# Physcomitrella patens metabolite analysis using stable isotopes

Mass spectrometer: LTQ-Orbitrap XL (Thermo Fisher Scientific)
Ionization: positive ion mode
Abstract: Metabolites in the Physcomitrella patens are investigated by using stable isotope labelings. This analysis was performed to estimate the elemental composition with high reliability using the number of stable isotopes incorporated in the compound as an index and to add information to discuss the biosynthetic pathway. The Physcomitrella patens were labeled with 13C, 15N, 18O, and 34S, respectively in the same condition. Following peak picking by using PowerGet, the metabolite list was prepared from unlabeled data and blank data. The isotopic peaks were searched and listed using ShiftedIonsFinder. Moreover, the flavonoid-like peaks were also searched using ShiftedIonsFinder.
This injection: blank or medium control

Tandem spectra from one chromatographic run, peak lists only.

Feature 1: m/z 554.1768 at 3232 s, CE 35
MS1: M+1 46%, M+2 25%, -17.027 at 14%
mass	Height [%]
223.146	1
355.135	2
370.976	100
518.254	1
518.868	13
534.083	1
534.733	1
536.053	25

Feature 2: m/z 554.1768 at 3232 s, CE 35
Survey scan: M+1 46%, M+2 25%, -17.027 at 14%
mass	Height [%]
225.180	12
311.368	13
327.345	11
371.105	41
372.008	100
383.277	9
409.230	11
411.099	17
423.406	10
439.798	10
465.328	15
473.394	14
490.967	20
495.361	30
497.528	11
505.170	28
509.314	51
517.983	10
519.923	37
523.363	25
536.789	41
537.403	50

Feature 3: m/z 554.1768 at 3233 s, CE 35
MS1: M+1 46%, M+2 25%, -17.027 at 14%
mass	Height [%]
295.217	8
365.305	8
370.927	16
371.992	20
373.055	100
383.285	11
396.811	6
401.190	7
425.302	8
489.232	9
492.147	22
492.981	19
497.443	8
505.053	6
506.739	14
507.351	8
509.656	7
520.775	23
525.244	9
537.114	16
537.860	53
538.646	40

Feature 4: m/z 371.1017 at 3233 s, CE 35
mass	Height [%]
355.064	100

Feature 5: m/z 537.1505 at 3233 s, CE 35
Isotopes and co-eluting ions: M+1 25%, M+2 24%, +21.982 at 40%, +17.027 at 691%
mass	Height [%]
299.296	23
321.222	13
322.035	9
323.204	10
335.322	10
378.395	22
379.457	11
405.374	15
407.154	9
419.259	9
449.477	24
463.357	18
465.212	9
477.443	29
478.123	8
479.345	17
490.589	16
491.371	18
492.294	11
505.377	9
518.301	34
519.242	100

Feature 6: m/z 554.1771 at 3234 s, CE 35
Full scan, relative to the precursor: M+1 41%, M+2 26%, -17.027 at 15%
mass	Height [%]
223.136	1
355.149	1
370.989	100
518.826	12
534.795	2
536.058	25

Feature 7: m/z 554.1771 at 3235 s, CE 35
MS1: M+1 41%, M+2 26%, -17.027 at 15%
mass	Height [%]
213.255	17
327.314	21
371.200	25
372.136	92
383.213	14
423.129	17
459.657	18
465.190	17
473.273	21
477.253	14
481.386	14
491.233	64
494.492	15
497.345	24
504.708	28
505.556	14
509.231	56
510.177	18
523.447	28
536.176	55
536.971	100
537.828	28

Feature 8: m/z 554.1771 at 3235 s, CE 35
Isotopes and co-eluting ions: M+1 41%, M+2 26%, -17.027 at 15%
mass	Height [%]
349.228	10
355.731	10
371.037	59
372.393	32
373.066	94
394.190	12
475.245	11
488.985	24
492.325	29
493.323	14
495.491	10
499.358	11
506.180	12
507.310	19
511.296	14
519.626	12
520.716	69
524.451	11
536.217	12
537.278	31
538.075	100
538.979	28

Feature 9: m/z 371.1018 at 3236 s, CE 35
mass	Height [%]
355.100	100

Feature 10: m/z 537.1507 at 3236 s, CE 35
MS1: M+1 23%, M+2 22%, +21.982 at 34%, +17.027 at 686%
mass	Height [%]
282.276	35
299.325	16
309.258	27
383.113	15
391.062	21
405.313	26
421.494	19
433.354	17
445.343	16
449.282	24
473.185	22
475.475	16
476.418	36
477.304	63
478.168	15
490.266	33
491.366	36
493.472	18
501.181	28
505.147	24
518.492	61
519.428	100

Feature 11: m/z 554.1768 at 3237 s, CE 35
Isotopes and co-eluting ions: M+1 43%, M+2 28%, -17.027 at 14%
mass	Height [%]
223.151	1
355.107	1
370.900	100
507.339	1
518.804	14
534.462	1
535.278	7
536.252	22

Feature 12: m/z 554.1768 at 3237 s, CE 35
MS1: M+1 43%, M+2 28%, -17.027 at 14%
mass	Height [%]
220.975	14
281.308	17
355.162	14
371.035	41
372.044	100
381.256	13
407.323	14
421.086	14
439.181	18
467.294	27
473.345	22
481.347	17
491.278	81
492.256	18
497.446	26
505.326	62
509.190	61
519.912	37
523.402	36
535.627	17
536.606	79
537.443	100

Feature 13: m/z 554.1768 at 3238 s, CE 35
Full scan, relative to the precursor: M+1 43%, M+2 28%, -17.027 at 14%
mass	Height [%]
281.353	15
339.324	18
370.986	51
372.180	21
372.963	100
395.434	20
451.480	14
461.477	21
475.372	15
488.838	16
493.153	73
497.517	30
507.532	41
509.855	23
511.148	31
520.716	37
524.443	17
525.377	33
536.826	22
537.583	40
538.303	91
539.276	36

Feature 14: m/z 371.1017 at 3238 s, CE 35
mass	Height [%]
353.367	1
355.019	100

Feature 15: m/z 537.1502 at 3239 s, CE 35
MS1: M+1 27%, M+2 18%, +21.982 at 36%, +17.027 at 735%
mass	Height [%]
263.220	21
282.256	26
283.062	30
299.175	24
309.315	26
365.226	18
407.134	26
423.199	26
431.412	19
435.287	28
448.859	25
473.128	23
474.475	21
475.680	30
476.440	19
477.481	41
478.663	21
479.514	45
490.280	19
491.322	38
518.429	100
519.328	99

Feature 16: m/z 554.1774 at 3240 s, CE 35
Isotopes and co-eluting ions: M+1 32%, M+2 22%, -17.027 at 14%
mass	Height [%]
223.166	1
355.152	1
370.938	100
491.199	2
507.310	3
508.310	2
509.182	1
518.266	2
518.891	14
534.721	5
535.466	10
536.344	24

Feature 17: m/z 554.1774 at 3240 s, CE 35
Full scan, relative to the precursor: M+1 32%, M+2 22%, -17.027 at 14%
mass	Height [%]
339.135	9
356.085	18
370.947	38
371.974	100
383.451	21
431.872	12
449.512	9
453.335	11
468.003	13
473.325	9
477.129	11
491.315	59
495.063	19
505.209	26
506.488	10
508.435	13
509.360	28
519.654	49
523.332	31
536.226	47
537.093	92
537.963	18

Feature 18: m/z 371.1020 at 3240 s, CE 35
mass	Height [%]
352.801	2
355.074	100

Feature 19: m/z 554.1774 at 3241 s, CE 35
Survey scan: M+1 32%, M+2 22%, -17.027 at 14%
mass	Height [%]
335.071	21
370.991	73
372.154	26
372.910	77
422.121	25
423.219	19
435.109	19
447.002	29
449.359	19
451.151	19
461.178	28
475.344	22
493.277	35
497.728	22
507.540	33
510.155	28
511.086	32
520.849	30
525.147	50
537.563	62
538.353	100
539.192	32

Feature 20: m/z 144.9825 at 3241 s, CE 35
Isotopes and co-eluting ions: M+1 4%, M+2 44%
mass	Height [%]
103.880	100

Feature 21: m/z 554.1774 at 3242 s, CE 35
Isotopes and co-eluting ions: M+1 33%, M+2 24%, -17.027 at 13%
mass	Height [%]
364.937	1
371.024	100
465.214	2
473.531	2
479.297	2
489.141	2
491.248	5
492.789	2
495.453	2
505.242	4
506.754	3
507.447	3
508.433	3
509.419	4
517.253	1
518.226	2
519.009	13
521.361	2
534.579	3
535.214	7
535.909	17
536.818	17

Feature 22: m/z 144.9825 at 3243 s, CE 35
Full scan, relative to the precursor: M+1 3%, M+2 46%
mass	Height [%]
103.882	100

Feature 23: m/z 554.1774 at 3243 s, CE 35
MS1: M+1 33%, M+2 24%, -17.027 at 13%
mass	Height [%]
253.010	21
311.221	16
323.293	26
371.882	39
383.465	34
409.131	18
441.434	19
463.035	21
487.366	20
491.117	61
492.259	32
497.383	30
505.186	53
509.268	74
510.345	19
511.312	18
519.288	43
520.170	31
523.379	26
536.289	45
537.116	100
537.873	22

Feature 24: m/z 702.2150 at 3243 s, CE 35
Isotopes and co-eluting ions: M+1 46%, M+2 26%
mass	Height [%]
281.097	21
296.948	7
340.960	18
355.174	23
369.284	7
371.143	48
429.004	82
444.987	100
621.155	7
637.838	8
639.258	10
640.893	13
642.055	10
643.746	9
648.807	8
655.690	24
657.697	9
666.335	67
667.154	13
683.510	42
684.760	19
685.484	8

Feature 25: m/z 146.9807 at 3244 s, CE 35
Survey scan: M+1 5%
mass	Height [%]
105.954	100
118.962	3

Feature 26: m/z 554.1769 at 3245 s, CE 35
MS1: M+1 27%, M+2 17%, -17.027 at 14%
mass	Height [%]
323.283	2
339.182	3
355.252	2
370.941	100
407.380	2
434.766	2
465.265	2
476.115	2
489.068	3
491.475	5
493.229	2
495.328	3
504.960	3
507.244	9
508.470	5
509.281	5
519.460	2
521.353	4
523.406	3
534.357	8
535.465	25
536.672	26

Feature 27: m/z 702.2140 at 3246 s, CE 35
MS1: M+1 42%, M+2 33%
mass	Height [%]
206.948	23
223.026	14
267.185	13
281.164	25
297.057	8
341.102	20
355.065	31
371.010	63
429.078	100
444.878	91
519.173	9
559.399	7
601.704	9
613.661	14
641.785	8
643.599	9
655.695	14
657.423	12
666.450	92
667.313	8
683.496	46
684.409	12

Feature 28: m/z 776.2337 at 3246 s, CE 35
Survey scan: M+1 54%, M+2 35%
mass	Height [%]
223.132	14
267.253	22
281.111	100
341.087	31
355.230	21
371.029	48
429.019	83
445.095	29
502.823	89
518.501	19
661.563	14
675.649	23
713.515	14
714.997	15
715.779	23
716.525	19
717.647	21
739.962	77
740.611	81
757.547	28
758.765	22
759.481	19

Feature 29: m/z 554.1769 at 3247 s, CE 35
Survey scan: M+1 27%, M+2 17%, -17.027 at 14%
mass	Height [%]
281.159	17
325.340	13
371.072	38
372.091	37
422.173	19
451.470	22
455.448	15
473.266	15
477.092	13
487.138	15
491.270	100
492.683	14
494.491	18
495.420	25
505.066	22
508.981	62
518.988	14
519.780	13
523.233	61
536.277	47
537.230	71
537.932	13

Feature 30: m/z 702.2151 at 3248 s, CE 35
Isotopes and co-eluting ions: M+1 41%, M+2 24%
mass	Height [%]
223.085	18
267.031	8
281.137	27
296.979	16
341.101	22
355.152	26
371.161	43
429.014	100
444.970	68
505.396	13
518.202	8
627.118	11
642.990	8
643.874	14
655.596	17
656.867	11
665.646	12
666.320	52
666.948	38
683.401	42
684.385	22
685.407	9

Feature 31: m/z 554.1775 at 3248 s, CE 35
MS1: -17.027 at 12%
mass	Height [%]
265.038	13
279.154	14
296.200	14
327.302	15
371.004	100
381.276	22
408.129	13
452.326	15
465.414	29
472.845	13
473.747	17
491.214	75
492.917	39
496.293	13
505.609	14
508.374	44
509.291	43
518.686	23
523.227	42
535.339	46
536.136	61
537.159	67

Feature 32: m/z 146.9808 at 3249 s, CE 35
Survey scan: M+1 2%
mass	Height [%]
105.906	100
119.058	3

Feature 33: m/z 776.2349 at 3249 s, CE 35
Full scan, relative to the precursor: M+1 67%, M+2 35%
mass	Height [%]
267.143	9
281.089	39
297.083	8
341.148	20
355.257	55
371.006	45
425.183	9
428.921	34
502.886	100
519.061	12
532.298	11
663.719	9
701.177	11
715.525	29
717.678	9
726.690	9
739.670	19
740.684	88
741.398	9
757.372	16
758.585	14
759.356	22

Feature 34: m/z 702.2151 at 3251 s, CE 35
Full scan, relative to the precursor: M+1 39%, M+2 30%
mass	Height [%]
223.120	12
267.070	14
281.241	12
297.001	8
323.002	6
341.159	14
355.070	34
371.107	29
429.113	100
444.965	70
613.730	7
627.806	7
641.585	12
643.550	15
652.184	10
655.560	16
657.455	6
665.584	18
666.603	49
683.656	37
684.468	26
685.216	7

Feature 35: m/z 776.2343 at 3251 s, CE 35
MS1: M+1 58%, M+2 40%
mass	Height [%]
267.119	13
281.064	53
296.838	14
325.022	10
340.984	11
355.078	19
371.020	37
428.925	23
444.936	14
502.763	100
518.870	21
521.443	19
616.788	14
715.808	22
716.762	16
729.782	11
730.843	11
740.104	35
740.979	36
757.491	26
758.501	13
759.550	34

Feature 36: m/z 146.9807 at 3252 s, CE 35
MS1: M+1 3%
mass	Height [%]
105.976	100
119.023	1

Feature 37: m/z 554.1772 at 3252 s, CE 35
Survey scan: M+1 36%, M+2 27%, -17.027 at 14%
mass	Height [%]
295.324	20
304.848	16
370.954	62
465.440	17
473.521	30
487.236	19
489.940	23
491.199	100
493.387	19
495.501	21
504.746	23
505.394	24
506.861	19
508.096	67
509.258	39
518.470	17
519.335	17
522.578	19
523.319	80
535.079	65
535.746	69
536.754	85

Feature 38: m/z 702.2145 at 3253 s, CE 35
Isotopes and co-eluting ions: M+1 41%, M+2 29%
mass	Height [%]
223.167	28
267.104	20
281.159	36
297.060	22
341.052	15
355.210	37
371.257	15
429.079	100
444.817	98
522.613	11
607.279	10
639.809	10
642.784	12
643.590	22
644.567	13
655.348	10
656.491	9
657.717	10
665.083	10
666.689	79
683.499	62
684.617	15

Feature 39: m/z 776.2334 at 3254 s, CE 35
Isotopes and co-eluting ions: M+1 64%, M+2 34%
mass	Height [%]
267.104	31
281.165	71
296.899	24
341.039	40
355.143	33
371.089	68
428.970	84
445.135	42
501.957	15
502.970	57
518.697	27
519.541	20
587.762	17
632.633	15
715.404	57
726.896	17
729.165	21
740.322	100
745.666	21
757.845	33
758.899	70
759.678	61

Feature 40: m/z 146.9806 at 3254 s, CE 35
mass	Height [%]
105.917	100
119.063	3

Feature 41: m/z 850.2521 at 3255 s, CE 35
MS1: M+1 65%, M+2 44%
mass	Height [%]
281.168	39
325.179	15
340.727	18
354.992	100
370.950	18
428.899	20
444.924	24
493.309	16
503.027	28
547.465	16
608.581	16
611.540	15
645.654	23
648.449	17
789.496	39
803.131	17
814.105	74
814.760	55
816.395	15
831.590	44
832.466	16
833.292	21

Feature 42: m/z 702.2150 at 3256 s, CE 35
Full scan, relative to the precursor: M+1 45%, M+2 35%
mass	Height [%]
223.115	10
251.061	10
267.143	16
281.008	15
296.919	16
341.094	10
355.169	49
370.869	55
429.026	85
444.851	100
602.140	10
603.735	8
613.461	14
639.568	20
641.349	25
653.580	9
655.525	9
665.497	16
666.164	35
666.908	56
683.367	59
684.376	23

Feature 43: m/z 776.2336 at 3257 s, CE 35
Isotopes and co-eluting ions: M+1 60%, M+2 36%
mass	Height [%]
281.088	44
287.356	9
297.175	10
325.232	10
355.151	19
371.129	41
429.023	26
444.837	39
473.379	9
474.567	9
502.982	100
506.778	9
519.111	27
629.952	10
669.801	10
715.367	13
717.492	16
729.514	20
739.379	25
740.553	86
757.507	45
759.293	35

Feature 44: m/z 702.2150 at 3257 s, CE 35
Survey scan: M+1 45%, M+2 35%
mass	Height [%]
223.143	16
296.892	16
297.920	21
341.281	20
354.850	49
370.914	65
371.907	49
429.077	58
430.077	41
445.154	78
446.054	51
503.584	20
520.031	24
527.373	17
643.472	35
656.362	30
657.172	25
659.633	19
667.398	73
672.489	16
684.603	36
685.493	100

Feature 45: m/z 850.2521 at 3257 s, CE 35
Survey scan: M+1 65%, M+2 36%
mass	Height [%]
264.979	17
267.172	23
281.013	19
351.429	14
355.120	92
370.967	14
429.091	23
445.102	44
576.481	16
603.752	10
675.424	18
677.622	14
695.432	11
749.997	11
761.806	12
775.694	26
789.612	12
804.613	12
814.164	100
814.853	45
831.474	16
832.476	15

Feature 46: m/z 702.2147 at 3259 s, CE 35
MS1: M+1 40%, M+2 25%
mass	Height [%]
207.193	8
249.157	10
296.929	11
341.079	8
355.051	26
371.050	51
429.186	97
444.969	100
451.470	8
518.894	8
531.755	9
564.183	9
641.531	16
643.484	21
650.694	12
655.707	10
657.476	8
665.809	23
666.508	56
683.423	38
684.594	25
685.361	8

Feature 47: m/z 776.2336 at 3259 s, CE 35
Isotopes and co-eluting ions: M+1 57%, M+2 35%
mass	Height [%]
267.011	12
281.123	100
296.961	12
325.304	15
341.098	21
355.183	16
371.083	42
428.893	16
445.031	37
489.354	10
502.916	71
517.680	14
518.826	18
715.372	13
717.615	19
724.325	16
733.865	11
740.542	80
757.575	29
758.829	19
759.739	50
760.613	11

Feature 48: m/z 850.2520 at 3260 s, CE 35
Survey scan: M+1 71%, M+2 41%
mass	Height [%]
267.273	15
281.143	45
325.253	12
341.117	14
355.121	100
371.247	18
429.223	15
434.751	10
445.064	20
462.030	12
479.691	10
486.317	10
499.333	12
503.051	15
677.288	11
745.555	17
761.280	15
789.467	12
790.571	24
814.225	72
815.070	13
831.863	28

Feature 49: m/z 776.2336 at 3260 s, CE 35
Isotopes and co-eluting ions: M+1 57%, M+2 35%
mass	Height [%]
268.032	19
281.112	51
282.269	45
356.162	27
370.891	25
371.915	24
416.167	14
428.963	17
430.020	29
445.053	15
446.031	25
546.225	14
605.392	21
661.507	15
689.824	18
696.574	16
716.555	27
727.665	35
731.520	52
740.872	28
741.518	100
758.610	30

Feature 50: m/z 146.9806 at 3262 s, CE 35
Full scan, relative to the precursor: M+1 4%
mass	Height [%]
105.909	100
118.939	3

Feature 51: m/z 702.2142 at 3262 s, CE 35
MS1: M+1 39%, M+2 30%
mass	Height [%]
223.133	20
248.919	11
281.152	13
297.134	11
341.125	17
355.189	23
371.046	66
429.085	89
444.997	100
462.282	12
473.390	9
483.284	15
601.342	8
613.606	22
627.566	9
641.464	15
643.692	14
655.135	10
665.506	13
666.602	60
683.714	52
684.765	13

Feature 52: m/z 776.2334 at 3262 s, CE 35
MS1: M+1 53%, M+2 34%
mass	Height [%]
281.100	99
297.064	21
298.828	28
341.147	34
355.098	42
370.891	64
428.983	100
445.043	36
502.919	100
561.167	18
601.595	20
641.548	22
646.244	20
691.394	18
715.536	23
731.498	21
739.890	66
740.698	82
745.636	18
757.730	37
759.363	88
760.382	21

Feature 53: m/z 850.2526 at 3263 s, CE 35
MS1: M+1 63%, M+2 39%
mass	Height [%]
265.006	10
281.065	33
312.968	8
326.931	8
341.071	12
347.229	11
355.237	49
371.021	34
428.863	14
445.043	27
575.330	10
576.598	9
603.673	12
611.751	13
617.875	9
720.385	10
789.636	13
803.896	13
814.246	100
831.162	9
832.029	9
832.839	19

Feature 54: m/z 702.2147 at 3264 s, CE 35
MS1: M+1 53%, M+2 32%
mass	Height [%]
207.250	15
267.029	10
281.073	33
341.108	13
355.190	44
370.914	32
429.021	64
444.832	100
462.688	8
503.082	10
518.855	12
543.780	9
601.743	8
620.090	8
641.436	12
643.468	14
655.413	25
656.919	8
657.640	9
665.354	11
666.564	65
683.648	45

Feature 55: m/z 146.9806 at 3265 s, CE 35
mass	Height [%]
105.999	100

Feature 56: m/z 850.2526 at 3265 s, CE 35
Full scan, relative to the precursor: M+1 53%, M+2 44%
mass	Height [%]
266.944	23
281.175	65
297.133	13
324.694	15
355.169	100
429.112	47
445.112	46
502.788	42
519.260	21
586.105	18
591.405	20
688.008	15
718.862	14
763.535	16
786.615	18
800.401	13
803.498	15
814.019	78
814.749	44
815.502	20
831.591	24
832.421	49

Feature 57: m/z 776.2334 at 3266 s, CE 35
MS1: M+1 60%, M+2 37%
mass	Height [%]
267.127	29
281.106	86
325.207	12
365.310	16
370.826	40
391.088	12
429.054	23
445.105	39
502.908	100
518.977	21
562.265	15
630.557	14
636.152	13
688.843	14
715.541	25
717.736	13
729.804	14
740.355	86
744.053	13
757.500	40
758.544	15
759.390	25

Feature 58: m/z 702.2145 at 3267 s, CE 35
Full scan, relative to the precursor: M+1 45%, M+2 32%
mass	Height [%]
223.025	14
249.032	7
297.176	15
341.211	17
355.131	20
370.419	13
371.195	25
428.997	60
445.001	100
462.766	7
611.231	12
641.337	16
643.544	11
650.868	8
653.300	8
655.538	7
665.771	13
666.589	39
667.470	11
683.626	60
684.557	14
685.329	8

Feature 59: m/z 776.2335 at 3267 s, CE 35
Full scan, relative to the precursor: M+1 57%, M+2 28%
mass	Height [%]
281.187	56
355.120	25
371.005	37
388.728	21
429.015	41
444.701	52
502.887	95
519.056	18
537.722	11
601.282	12
687.518	13
702.422	16
712.529	13
714.777	11
717.843	10
729.434	17
730.883	10
739.521	27
740.538	100
757.636	56
758.471	13
759.286	33

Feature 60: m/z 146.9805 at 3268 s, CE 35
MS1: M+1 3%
mass	Height [%]
105.914	100
119.068	2
